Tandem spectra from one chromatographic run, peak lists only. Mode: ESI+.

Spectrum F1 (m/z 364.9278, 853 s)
strong (>30%): 364.9280
medium (5-30%): 215.9910 363.2018 237.9850
weak (<5%): 226.9488 363.1795 171.9624 239.1156 231.0853 259.9384 163.9030 253.9601 325.0006 323.2055

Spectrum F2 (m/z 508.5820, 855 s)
strong (>30%): 508.5843
medium (5-30%): 466.7924
weak (<5%): 506.2918 284.3273 158.0955 437.1334 214.0810 311.8958 89.0593 210.0879 363.7905 298.3494 205.1145 283.8068

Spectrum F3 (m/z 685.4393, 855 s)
strong (>30%): 685.4393
medium (5-30%): 386.9033 623.4552 177.1256 475.3015 682.8016 683.5719 364.9293 683.7602 511.4986 282.7696 665.0217 642.0309 643.0090

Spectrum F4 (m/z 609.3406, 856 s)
strong (>30%): 609.3464
medium (5-30%): 282.2726 442.8275 123.0440 210.1138 607.3276 244.1003 594.5910 135.0108 133.0834 299.0668
weak (<5%): 525.7782 322.8649 465.0070

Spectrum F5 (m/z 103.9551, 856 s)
strong (>30%): 103.0049 103.0423

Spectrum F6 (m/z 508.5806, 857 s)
strong (>30%): 508.5826
weak (<5%): 488.7999 292.9176 383.8515 466.7853 178.1048 184.8889 472.2605 190.7894 238.9493 284.3270 470.7943 173.9867 488.8377

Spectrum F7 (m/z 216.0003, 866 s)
strong (>30%): 173.9902
medium (5-30%): 193.0014 193.0299 87.9758 193.9933 147.0389 175.1107 150.9712 90.9781 173.9596 80.9482 203.9951 202.9981 187.1179

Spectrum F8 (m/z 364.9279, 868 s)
strong (>30%): 364.9288
medium (5-30%): 226.9538 132.9910 318.8462 158.9698 195.9561 363.1427
weak (<5%): 324.8436

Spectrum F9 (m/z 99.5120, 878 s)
strong (>30%): 97.0081 88.0053 89.0006 87.0053 96.0096
medium (5-30%): 74.9391

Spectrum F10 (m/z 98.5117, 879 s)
strong (>30%): 87.0030 96.0091 97.0095
medium (5-30%): 88.0038 90.9502
weak (<5%): 82.9959 95.0090

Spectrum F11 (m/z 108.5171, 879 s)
strong (>30%): 87.0036 96.0091 98.0135
medium (5-30%): 98.9506 86.0066 105.0143
weak (<5%): 77.9975

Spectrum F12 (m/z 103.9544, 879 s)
strong (>30%): 92.9977 97.0095 86.9997 91.9994 99.0250 98.0095 95.9342

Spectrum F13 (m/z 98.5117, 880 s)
strong (>30%): 87.0038 96.0089
medium (5-30%): 97.0099 88.0041 78.0002
weak (<5%): 86.0035

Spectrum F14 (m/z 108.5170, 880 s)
strong (>30%): 87.0041 96.0086
medium (5-30%): 98.0128 77.9994 86.0063 95.0095

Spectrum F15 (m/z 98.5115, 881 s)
strong (>30%): 87.0039 96.0082
medium (5-30%): 97.0088 77.9982 90.9459 88.0046
weak (<5%): 95.0129

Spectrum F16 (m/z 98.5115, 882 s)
strong (>30%): 87.0036 96.0089
medium (5-30%): 88.0056 86.0062

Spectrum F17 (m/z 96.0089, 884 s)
strong (>30%): 92.9992
medium (5-30%): 87.0074 86.0042 91.9926 87.0318

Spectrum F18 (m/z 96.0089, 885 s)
strong (>30%): 92.9989
medium (5-30%): 96.0087 94.0139 93.0431 85.0083 87.0024 93.9998 93.9507

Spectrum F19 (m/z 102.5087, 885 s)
strong (>30%): 88.0231 97.0279 79.0176
medium (5-30%): 91.0015 91.0230
weak (<5%): 88.0884 91.9994 101.0065 92.9424

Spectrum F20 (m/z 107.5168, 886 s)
strong (>30%): 86.0050 95.0112 88.9501
medium (5-30%): 100.0174 96.9483 98.9551 96.0092 80.9478 87.0011 81.9932 80.9281 99.9548

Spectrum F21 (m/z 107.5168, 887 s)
strong (>30%): 86.0065 95.0112
medium (5-30%): 77.9998 80.9302 105.0062

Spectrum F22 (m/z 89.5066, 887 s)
strong (>30%): 87.0036
medium (5-30%): 77.9977
weak (<5%): 86.0060

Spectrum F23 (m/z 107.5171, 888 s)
strong (>30%): 86.0060
medium (5-30%): 96.0078 80.9327 95.0105 89.9388 105.0122
weak (<5%): 88.9323

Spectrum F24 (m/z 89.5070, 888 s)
strong (>30%): 87.0037
medium (5-30%): 77.9984
weak (<5%): 86.0057

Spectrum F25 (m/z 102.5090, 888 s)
strong (>30%): 88.0226 79.0183
medium (5-30%): 97.0281 100.0322 89.0284
weak (<5%): 91.9504

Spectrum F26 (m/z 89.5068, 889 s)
strong (>30%): 87.0039
medium (5-30%): 77.9982
weak (<5%): 86.0066

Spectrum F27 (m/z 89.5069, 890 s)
strong (>30%): 87.0039
medium (5-30%): 77.9992
weak (<5%): 86.0050

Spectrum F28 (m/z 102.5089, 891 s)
strong (>30%): 88.0227 97.0282 79.0165
medium (5-30%): 91.0012 91.9953 80.0156

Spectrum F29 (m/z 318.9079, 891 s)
strong (>30%): 295.8911 294.8894 267.8953
medium (5-30%): 213.8852 240.9102 226.9007 249.8859 272.8505 292.2390 258.8773 198.8650 276.9009 210.8931 274.8498

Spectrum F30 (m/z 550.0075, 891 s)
strong (>30%): 526.9928
medium (5-30%): 525.9929 133.9690 527.4907 470.9814 115.9596 433.9415 146.9806 397.8162 529.0033 528.4828 503.8333
weak (<5%): 409.7002 285.8147

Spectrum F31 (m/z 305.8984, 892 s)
strong (>30%): 253.8802 281.8776 276.8973 280.8693
medium (5-30%): 198.8970 235.8640 197.8911 215.8939 145.8980 180.8832 254.8845 226.8844 276.8747 232.8580

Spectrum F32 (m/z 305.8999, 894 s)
strong (>30%): 253.8799 235.8717 226.8900
medium (5-30%): 264.8677 179.8802 280.8669 215.9067 224.9761 197.8924 260.8738 193.8603 263.8659 208.8803 238.8973

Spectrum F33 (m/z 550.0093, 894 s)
strong (>30%): 526.9938
medium (5-30%): 527.4963 133.9734 115.9586 319.9385 516.7141 440.2602 95.0121 245.9412 389.2690 229.9252 381.8098 532.4665 538.0232

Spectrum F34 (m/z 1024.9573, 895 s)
strong (>30%): 1001.9409 1024.9612 1003.9389
medium (5-30%): 789.9898 889.9267 1011.9471 258.9754 545.9701 607.9684 237.0700 954.0331 342.9249 935.8099 192.9507

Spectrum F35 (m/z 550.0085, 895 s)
strong (>30%): 526.9911
medium (5-30%): 527.4904 115.9604 527.9979 133.9695 525.9973 538.5004
weak (<5%): 116.9611 151.9795 526.4954

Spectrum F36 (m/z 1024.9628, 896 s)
strong (>30%): 1001.9428 1024.9542 1003.9351
medium (5-30%): 1002.9395 1004.9534 889.9268 789.9915 565.9706 1011.9438 677.9764 891.9379 282.8807 229.9240 341.9345

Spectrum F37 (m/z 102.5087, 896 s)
strong (>30%): 88.0214 97.0267
medium (5-30%): 90.9995 90.0208

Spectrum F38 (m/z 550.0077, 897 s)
strong (>30%): 526.9916
medium (5-30%): 133.9684 527.4960 115.9609 525.9955 246.9176 470.9930 151.9810 319.9349 376.0034 527.9751 454.9373 391.9341 390.7653

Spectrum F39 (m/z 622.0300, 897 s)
strong (>30%): 622.0303
medium (5-30%): 540.0052 477.9937 361.0153 311.9408 252.9301 247.9308 287.9468 349.9813 606.6215 538.0158 556.1532 244.8961 329.9665

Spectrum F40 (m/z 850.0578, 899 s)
strong (>30%): 808.0032 850.0556 245.9363 675.9871
medium (5-30%): 411.9352 359.9395 503.9443 563.9651 655.9657 357.9420 366.9887 809.0364 247.9049 318.9322

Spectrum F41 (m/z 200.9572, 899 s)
strong (>30%): 118.9438 128.9514 136.9534 176.9726 158.9624 177.9579 195.9670 159.9685 146.9610 135.9463
medium (5-30%): 159.9436 90.9479 178.9641 125.9597

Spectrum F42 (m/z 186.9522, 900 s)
strong (>30%): 163.9393 181.9503 145.9321 105.9357 128.9479
medium (5-30%): 146.9597 135.9463 159.9695 116.9487 136.9520 141.9608 90.9480 106.9434 118.9429

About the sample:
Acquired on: maXis 4G
Sample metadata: run type: blank
Project: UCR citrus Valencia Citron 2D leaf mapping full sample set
